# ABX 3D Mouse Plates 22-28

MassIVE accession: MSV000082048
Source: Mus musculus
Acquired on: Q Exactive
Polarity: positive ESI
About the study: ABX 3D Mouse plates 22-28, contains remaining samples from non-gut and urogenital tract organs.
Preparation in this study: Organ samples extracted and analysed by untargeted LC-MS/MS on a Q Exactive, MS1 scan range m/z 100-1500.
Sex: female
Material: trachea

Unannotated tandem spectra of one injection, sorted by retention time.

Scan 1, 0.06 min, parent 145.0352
msms:
  84.960: 11
  97.008: 6
  104.009: 6
  118.968: 3
  121.966: 15
  122.019: 100
  126.956: 4

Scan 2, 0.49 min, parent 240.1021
msms:
  79.027: 1
  89.060: 1
  181.048: 1
  240.102: 100

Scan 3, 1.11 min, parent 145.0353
msms:
  84.960: 12
  97.008: 5
  104.009: 5
  121.966: 6
  122.019: 100

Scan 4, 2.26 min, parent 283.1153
msms:
  89.060: 8
  211.181: 30
  281.053: 7
  283.116: 100

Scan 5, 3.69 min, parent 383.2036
msms:
  69.038: 3
  78.013: 4
  83.086: 4
  93.070: 5
  109.065: 4
  121.101: 4
  196.029: 4
  217.158: 8
  240.105: 4
  273.185: 5
  291.193: 11
  344.303: 4
  365.193: 5
  365.233: 7
  383.204: 100

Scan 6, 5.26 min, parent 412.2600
msms:
  61.946: 4
  85.028: 23
  162.823: 5
  238.103: 5
  412.264: 100

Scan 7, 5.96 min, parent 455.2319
msms:
  93.904: 5
  107.020: 6
  262.055: 6
  291.120: 6
  317.179: 52
  335.189: 100
  336.194: 11
  353.196: 6
  367.145: 6
  400.453: 6
  409.225: 7

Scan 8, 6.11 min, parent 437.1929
msms:
  86.097: 7
  142.985: 6
  184.074: 31
  437.193: 100

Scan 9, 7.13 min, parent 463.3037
msms:
  62.948: 4
  81.034: 11
  86.097: 7
  91.125: 5
  95.086: 6
  132.951: 5
  184.075: 5
  247.130: 5
  264.139: 5
  335.279: 5
  463.302: 100

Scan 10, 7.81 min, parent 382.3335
msms:
  67.055: 7
  69.070: 7
  129.048: 42
  145.043: 28
  260.866: 9
  275.302: 8
  332.867: 8
  360.991: 11
  382.333: 100

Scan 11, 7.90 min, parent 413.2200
msms:
  131.001: 28
  143.001: 22
  145.016: 20
  153.021: 16
  157.016: 24
  166.985: 34
  167.036: 23
  170.995: 16
  171.032: 25
  174.990: 9
  181.053: 30
  189.006: 31
  195.068: 32
  203.022: 26
  205.001: 30
  209.084: 19
  217.038: 22
  223.100: 10
  231.016: 56
  233.033: 10
  235.100: 18
  241.037: 19
  245.032: 98
  259.048: 90
  273.064: 32
  287.079: 22
  411.206: 18
  413.220: 100

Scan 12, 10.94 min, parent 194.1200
msms:
  58.066: 19
  87.977: 8
  135.044: 62
  194.118: 100

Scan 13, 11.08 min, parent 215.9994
msms:
  74.988: 5
  87.977: 100
  173.989: 51
  182.142: 6
  207.850: 5

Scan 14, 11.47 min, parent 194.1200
msms:
  58.066: 14
  74.911: 5
  87.977: 9
  135.044: 77
  194.117: 100

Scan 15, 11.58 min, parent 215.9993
msms:
  87.977: 100
  173.989: 52
  199.926: 4

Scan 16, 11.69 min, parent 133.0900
msms:
  51.949: 2
  59.931: 5
  64.928: 35
  79.997: 4
  89.002: 100
  89.060: 61
  90.001: 19
  98.007: 30
  99.007: 3
  110.060: 5
  117.960: 16
  118.967: 6
  123.964: 32

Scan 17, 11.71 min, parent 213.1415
msms:
  129.048: 26
  145.043: 27
  195.132: 8
  213.142: 100

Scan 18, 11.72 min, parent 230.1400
msms:
  80.999: 5
  94.036: 5
  148.087: 29
  188.117: 5
  189.114: 9
  211.127: 11
  230.142: 100
